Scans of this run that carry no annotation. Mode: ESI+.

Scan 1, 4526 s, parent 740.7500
723.6659 58
722.6270 50
683.4081 9
537.5446 17
535.5750 9
523.5943 18
522.6034 12
509.5700 76
508.6028 38
481.5317 100
480.5724 68
479.5559 19
467.5428 30
452.5279 64
451.4849 28
439.4241 13
438.4776 12
425.5139 26
424.4418 24
423.4402 21
411.4912 12
382.4036 9
367.2636 10
355.4168 10
354.3425 18
353.3643 17
340.3153 9
327.3337 13
326.2988 28
325.3489 20
312.3187 12
309.3167 10
298.2279 48
297.3174 29
270.1525 18
269.3026 20

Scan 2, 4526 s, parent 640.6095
622.6166 30
584.2566 100
583.2512 32
545.9085 27
528.7834 23
528.2050 31
263.2951 19
256.1876 27
236.0098 25
233.2279 25
216.9699 20
183.1029 21
150.0198 23
130.0611 20
114.0612 21
95.8913 19

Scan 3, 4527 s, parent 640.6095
624.7259 6
623.5660 61
622.5605 39
621.8228 9
608.7450 5
585.3407 16
584.3242 100
583.5085 22
582.4010 6
581.4440 5
580.4882 8
567.4081 5
535.6212 4
527.0983 6
513.5391 5
434.2456 7
433.2438 12
369.4146 20
341.2951 5
311.2999 7
283.2772 5

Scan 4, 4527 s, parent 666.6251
621.3162 100
565.2569 12
515.0905 5
509.1888 37
453.1250 7
380.7872 5
335.1805 12
300.1282 5
286.1347 6
271.2103 9
187.8658 5
129.9304 5
110.1126 5

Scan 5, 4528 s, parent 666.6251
649.7621 23
648.7834 13
622.2169 9
621.3320 100
610.6068 6
369.4483 17

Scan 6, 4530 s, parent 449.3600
433.1953 6
432.3918 7
431.4811 78
395.3615 4
392.9309 19
390.2765 7
389.2086 26
377.4620 5
333.3025 5
309.1790 37
308.2188 41
307.1961 19
291.1519 100
290.1453 79
289.0446 40
281.3038 6
151.1157 5
150.0255 8
149.0939 9
143.1349 14
142.0971 73
141.0966 99
85.1151 35

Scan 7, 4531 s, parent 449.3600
433.4496 8
432.4003 23
431.4482 83
421.3618 10
407.0897 5
393.1820 21
390.2308 6
389.2860 23
387.4329 4
377.4295 9
361.3835 9
351.3256 5
343.6887 4
309.1716 46
308.2483 36
307.2238 13
291.1295 100
290.2262 73
289.3328 27
185.1350 4
149.0234 7
143.1219 12
142.1279 70
141.0740 81
111.1002 4
99.0515 30
85.1041 40

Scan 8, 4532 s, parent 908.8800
890.8527 5
663.8209 5
635.7234 5
608.3760 6
607.5491 100

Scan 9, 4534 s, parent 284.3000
267.2443 100
266.2511 52
249.2846 54
248.2777 35
150.1809 4

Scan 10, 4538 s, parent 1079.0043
1061.2131 32
1060.4615 18
1031.9907 19
917.9788 18
903.9775 33
890.0035 36
876.0070 41
875.2894 14
861.9220 42
847.9004 47
833.7107 66
819.8276 55
805.7823 98
791.9385 42
791.1583 15
777.8322 53
763.8562 52
749.8317 31
735.7577 15
721.8389 41
707.7821 27
693.6818 90
679.6158 27
665.6204 100
651.6377 16
637.6532 35
507.6925 21
451.4435 83
423.5148 42
409.4425 25
395.4561 25
381.4493 13
367.3859 14
353.4200 16
325.3373 22
311.3837 15

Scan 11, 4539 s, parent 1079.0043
1061.1803 35
1031.9963 16
931.8286 16
917.9990 19
903.9136 34
889.9258 37
875.9603 52
861.8920 60
847.8441 50
833.8824 80
819.8998 56
805.7902 100
791.8264 36
777.7258 61
763.7460 45
749.8190 40
735.8563 23
721.7802 45
707.7588 28
693.7029 89
679.6504 17
665.7406 82
651.5962 40
637.6722 46
609.6016 23
479.5208 54
451.4851 82
437.5336 17
423.5189 79
409.4867 23
395.4678 29
381.3980 30
353.4196 15
339.3973 21
297.3164 15
269.2717 22

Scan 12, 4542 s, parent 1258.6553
1241.9949 40
1240.2471 76
1226.2614 22
1222.2460 33
1216.6531 100
1215.4847 41
1212.2482 37
1198.1832 33
1188.3286 45
1100.1453 31
1087.7018 39
1032.8904 69
1029.9794 46
917.9606 33
904.6830 23
823.2048 80
783.0198 57
695.7349 69
653.9698 67
627.8536 23
617.7752 32
447.7481 37

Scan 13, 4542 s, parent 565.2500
565.2543 63
509.1901 100
453.1276 34
377.0962 8
335.1807 34
327.3402 80
310.3134 71
309.3293 33
299.3088 83
282.2819 69
281.2980 36
279.1171 48
271.2085 41
243.1765 5
223.0540 23
215.1458 21
213.1665 5
193.0426 5
159.0818 8

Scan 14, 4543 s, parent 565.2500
547.6166 6
509.2333 100
453.1501 6
335.1766 17
327.3732 9
310.3258 5
309.3281 26
282.2585 5
281.3179 22
279.0715 6
271.1964 9

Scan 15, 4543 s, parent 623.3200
623.3231 100
567.1849 2
511.1993 5
510.1944 3
455.1384 2
435.1648 13
434.1616 32
433.1588 20
417.1630 10
387.1541 3
378.0999 3
377.0958 2
361.0989 5
353.1913 5
337.1842 3
335.1764 2
323.1805 2
322.0395 2
296.1176 2
295.1136 2
280.1214 3
273.2148 3
272.2121 5
271.2085 6
244.9993 5
224.0596 2
223.0562 3
216.1491 2
215.1449 3
215.0858 3
211.0537 2
165.0332 3
148.1213 2
147.1179 5
117.0112 18
113.9747 2

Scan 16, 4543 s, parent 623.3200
606.7126 6
605.6253 8
567.2881 100
566.3170 27
511.1751 36
510.2843 21
435.1875 8
434.2002 17
433.1755 12
417.1449 94
361.1017 17
337.2214 7
336.2256 8
335.1184 5
273.2811 6
272.2580 8
271.1544 5
243.1971 5
241.2482 4

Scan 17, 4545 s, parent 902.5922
893.6312 5
886.0011 12
884.8782 27
883.9425 17
860.8459 8
859.1659 8
855.9481 5
844.9575 5
834.3256 6
774.6068 5
730.8931 5
658.5010 6
646.2172 5
618.7020 6
605.5215 5
603.5914 100
601.6431 8
577.5350 7
571.4130 5
534.4747 7
494.5595 4
464.4268 5

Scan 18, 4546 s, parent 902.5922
893.3940 19
885.6997 90
884.3125 31
872.9080 12
869.3126 5
867.8707 20
857.1648 6
846.8187 8
840.8860 13
838.2954 10
830.9077 5
829.2251 6
805.1443 8
797.6727 19
790.9298 13
770.7836 15
753.8353 6
717.5776 7
701.5857 7
646.6216 14
629.8704 15
621.5045 10
605.6185 8
603.6226 100
579.8209 7
576.6003 11
531.3990 5
508.4781 8
455.3747 5
454.7249 9
433.4526 13
424.5072 20
365.3940 7
335.2911 11
328.3608 7
309.3051 9

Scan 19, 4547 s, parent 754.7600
737.8365 31
736.8030 67
698.7115 9
696.8452 9
564.6331 10
537.6772 46
536.6923 50
535.7058 21
523.6525 32
522.6619 18
521.7589 7
509.5406 100
508.6557 90
507.5603 23
501.8884 8
495.7171 49
494.8455 23
481.5827 75
480.5614 87
479.5463 25
467.5083 10
453.4679 29
452.5214 17
438.5037 7
425.4918 22
396.3801 15
339.3859 30
313.2811 20
312.3369 23
311.2128 20
297.3210 12
284.2787 28
283.2423 45
270.2965 8
256.2830 8
255.2522 11

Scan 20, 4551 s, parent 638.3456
582.2524 100
581.2504 14
526.1890 71
525.1848 23
470.1264 15
469.1228 8
394.0940 42
393.0906 51
338.0309 24
337.0270 54
239.0492 7
148.1214 6
147.1183 16

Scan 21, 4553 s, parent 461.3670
444.3506 10
443.3963 19
425.3727 5
321.1640 33
307.2292 39
303.1834 69
289.1209 100
155.1723 52
149.0330 9
141.0805 77
99.1141 38
85.0847 30

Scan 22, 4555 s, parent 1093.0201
1075.1848 27
1074.2257 12
946.1656 14
932.0044 33
917.9442 24
904.0023 39
889.9352 61
875.8585 42
861.8705 48
847.8981 73
833.8628 65
819.8311 76
805.8240 73
791.8197 43
777.8503 32
763.7335 63
749.8295 37
735.7931 52
721.7517 47
707.6978 90
693.7512 43
679.6809 93
665.6528 36
651.6903 100
637.7476 16
623.6692 34
507.6028 26
493.6860 33
437.5132 21
423.5161 87
395.4587 21
381.4403 20
367.4109 17
339.3815 34
311.3885 22
297.1934 17

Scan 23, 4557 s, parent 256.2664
241.2780 17
239.2602 47
238.1897 100
224.2014 14
220.0267 11
214.0982 10
211.9706 8
196.2208 31
182.1247 5
180.0243 26
178.2071 7
167.0870 8
158.0355 16
153.1265 13
152.0667 5
144.0484 12
140.0989 6
139.0137 6
130.1720 13
128.0690 9
123.1198 6
115.1442 10

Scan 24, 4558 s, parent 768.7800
751.8604 30
751.0000 32
627.6501 31
551.6805 8
537.7058 21
536.6641 16
523.6460 28
522.9482 13
509.5396 100
508.6076 76
495.6728 56
494.6956 31
493.6003 9
487.4240 37
481.6845 66
480.6568 93
479.7219 30
467.6619 18
465.6772 8
454.2294 9
453.4955 74
451.5019 27
431.3582 9
383.4682 18
382.4547 37
381.4050 19
369.3996 9
368.3631 24
354.4063 68
353.4165 48
340.3775 14
327.3624 17
325.2733 42
299.2933 10
298.3058 28
297.2458 27

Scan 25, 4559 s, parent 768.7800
751.7722 27
750.8524 27
627.6643 32
537.6383 50
536.7566 30
523.5231 41
509.6685 100
508.6004 78
507.7650 20
495.5462 53
494.5530 31
487.3661 49
481.5655 82
480.5657 83
479.5639 24
466.6544 29
453.5105 64
452.5172 65
451.4741 39
438.5278 24
424.4963 48
381.4378 14
368.3801 20
355.3546 20
354.3544 76
353.3360 39
340.3944 15
327.3942 25
326.3467 62
325.3483 51
312.3176 20
311.3323 20
299.3366 15
298.3246 34
297.2901 35
269.3181 15

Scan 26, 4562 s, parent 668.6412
660.6975 10
651.8152 43
650.8055 100
640.4460 21
639.3533 24
633.6025 15
624.5119 9
623.3293 53
622.5207 11
613.6368 15
612.4620 11
610.5304 11
608.6062 8
595.5258 9
587.2029 9
585.7035 7
544.2603 6
541.5291 7
527.2509 8
498.0834 6
495.4374 11
493.4555 7
485.1913 8
481.6974 6
436.9532 11
433.1699 9
423.5092 14
416.1698 14
415.0073 6
370.2256 7
369.4082 52
348.3329 9
341.2236 9
311.2891 10
297.2975 6
282.2243 9

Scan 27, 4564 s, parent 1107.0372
1089.2916 5
1088.6315 5
931.9253 7
918.0077 23
903.9517 26
889.9324 26
875.8156 21
861.8429 52
847.8285 25
833.8142 100
819.8503 20
805.8589 63
791.7474 26
777.7369 29
763.7367 16
749.5992 24
735.7700 11
721.6509 35
707.6957 12
693.6862 36
679.7051 15
665.6769 30
637.6472 15
507.6173 21
493.5887 6
479.5170 29
465.4960 9
437.5013 10
423.4560 34
395.3972 14
381.4165 6
367.4109 13
325.2660 8
311.2815 7
297.3397 6
283.3241 5

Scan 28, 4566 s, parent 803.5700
786.6852 59
785.8948 68
785.1161 44
768.8291 8
768.0106 15
767.0192 15
757.8562 6
748.0753 4
743.7939 7
730.4923 11
729.4841 12
716.6095 4
709.2668 6
674.6467 4
673.5687 6
667.4429 4
560.8396 5
551.3740 8
505.3720 5
424.4030 5
365.3403 7
221.1499 10
220.0989 80
219.0910 100
204.1340 5
203.1523 6

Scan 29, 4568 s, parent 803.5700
786.6570 50
785.9469 52
785.0740 52
773.8295 5
768.9983 8
767.9404 14
766.9373 18
743.9684 6
739.9786 7
730.3601 30
709.4304 6
700.7407 5
618.7285 5
617.4545 7
559.5001 5
552.4476 5
521.6674 6
506.3941 4
449.4335 11
435.6737 4
421.4200 6
233.2328 5
221.1972 29
220.1672 62
219.1593 100
205.1330 5

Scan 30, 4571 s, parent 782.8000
765.8561 24
764.8599 21
564.4163 13
537.7273 32
536.8516 15
523.6823 28
522.7634 12
509.5628 77
508.5792 67
495.6653 22
494.6596 28
481.5300 89
479.5585 34
467.5497 22
466.5153 28
453.5343 69
439.5201 13
438.4930 20
425.5238 65
424.4659 100
423.3861 32
410.5008 12
397.4090 40
396.4128 69
395.4194 41
382.4541 13
369.3379 32
368.3629 69
367.4322 52
355.4341 13
346.2180 14
341.3592 30
340.3410 56
339.3196 36
312.2627 30
311.3276 22

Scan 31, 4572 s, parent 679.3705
673.1445 7
662.5552 90
661.6510 100
660.8964 38
645.5205 11
643.7780 6
634.7209 9
623.3918 27
621.4184 10
603.7545 6
595.7938 8
594.6827 7
585.2692 6
575.1735 7
574.5480 10
561.3228 6
558.3550 8
539.3829 6
536.3542 8
515.0151 8
499.6754 6
473.5514 10
455.5336 9
451.2136 6
437.0193 6
423.4798 25
395.4251 7
380.3542 14
368.2665 9
311.2249 22
301.3461 7
300.3329 7
289.1359 10
247.0900 7
195.0449 25
187.0866 7

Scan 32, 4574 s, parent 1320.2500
1303.1484 11
1302.3452 100
1280.4872 17
1274.4696 14
1264.0593 25
1260.7781 21
1233.7405 10
1184.5276 19
1164.5980 7
1162.5469 21
1147.9574 11
1065.8563 12
1019.7223 9
869.9214 14
697.8041 8
548.3825 8
489.5427 9

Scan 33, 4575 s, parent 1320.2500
1302.5841 100
1285.0284 12
1284.0964 6
1278.4539 10
1274.5240 26
1179.8431 32
1082.1024 11
965.8055 9
939.9093 7
769.8976 5
475.5653 17
334.3232 12

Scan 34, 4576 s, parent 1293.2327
1275.2095 100
1265.2314 24
1256.6846 10
1252.4994 17
1251.4211 15
1247.3737 15
1236.8702 23
1224.2369 17
1219.7872 11
1218.2396 9
1208.8794 14
1192.5261 10
1177.4026 16
1124.3890 18
1119.5612 23
1081.9829 17
1068.4032 12
1066.5699 16
1056.8112 17
1041.8175 46
1040.8324 40
1040.1393 11
1038.7245 15
1020.1467 11
994.2404 14
978.9722 15
968.2577 15
961.9899 24
949.0547 18
935.8851 14
926.8940 11
910.9034 16
906.8771 9
855.7175 13
790.1428 12
535.1786 20

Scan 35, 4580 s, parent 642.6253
625.6475 100
624.5468 94
615.5715 10
614.5483 8
609.3969 9
607.3842 11
601.0631 12
597.5531 7
586.0988 9
583.4816 14
582.6506 14
581.6959 7
557.6971 7
556.5773 11
546.0157 6
540.9476 19
528.4388 8
527.5318 7
516.4631 6
512.3282 6
503.6162 6
469.4837 10
455.4868 6
443.2583 9
425.2498 8
405.4712 8
394.9590 6
385.4290 8
383.4071 6
380.2496 6
375.2448 11
357.2802 7
313.2285 8
268.2553 8
194.9924 20
151.9208 7

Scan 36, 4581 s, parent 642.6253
626.3272 9
625.5829 73
624.7134 100
614.8250 4
613.1711 6
607.6270 15
606.5192 25
598.5162 6
597.5756 7
589.4978 6
587.7651 6
585.6292 7
584.6407 7
578.4397 9
568.6832 5
566.4969 10
556.6352 7
541.4592 5
537.5385 5
530.5382 6
527.4005 5
525.3187 5
487.8136 5
475.2615 7
461.4886 5
453.3666 6
436.2454 5
433.4886 6
397.1094 5
369.2747 10
325.2436 7
309.3851 11
295.1480 5
195.0739 10
185.1840 5
156.0835 9

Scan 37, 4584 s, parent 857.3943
841.1145 10
839.9847 100
838.9899 89
829.8126 8
822.7308 10
821.9598 25
812.0867 11
811.1743 6
801.8323 7
797.8850 9
796.7764 9
783.8770 11
774.0193 6
744.1049 7
742.1686 6
730.9037 8
716.0879 6
673.7864 9
645.8970 10
632.8599 9
587.8242 8
574.7858 6
507.6049 14
479.6682 8
473.5396 7
471.5110 7
465.6965 8
451.4995 11
419.3495 6
415.3101 10
407.4696 8
379.4118 7
367.4041 7
309.3510 8
237.1852 6
195.0949 13

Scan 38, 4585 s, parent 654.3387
634.0145 70
581.2574 100
264.2744 62
258.1366 68
147.0979 55

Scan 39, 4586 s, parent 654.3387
637.4046 100
636.7187 9
635.6484 5
598.2701 4

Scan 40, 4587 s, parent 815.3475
799.8822 6
798.9047 7
797.8999 100
796.9316 73
787.8571 6
779.9901 28
779.0430 7
756.8915 6
755.8070 5
744.0000 7
743.2732 5
740.9875 6
701.8524 9
641.5917 5
633.8485 5
623.7076 6
619.8848 8
596.4269 6
587.7446 6
561.7402 7
559.9196 4
549.6212 4
537.7303 7
536.4258 6
494.4598 9
492.5425 6
461.7252 6
433.6593 8
320.8749 6
293.3109 4
219.2246 6
194.9739 65
184.0827 77

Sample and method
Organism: Mus musculus
Mass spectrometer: LTQ Orbitrap Velos
Preparation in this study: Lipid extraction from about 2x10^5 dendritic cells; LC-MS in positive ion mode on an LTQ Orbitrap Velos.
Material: dendritic cells
Method: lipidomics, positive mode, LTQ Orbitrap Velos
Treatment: mock inoculum
Time: 4 h
Project: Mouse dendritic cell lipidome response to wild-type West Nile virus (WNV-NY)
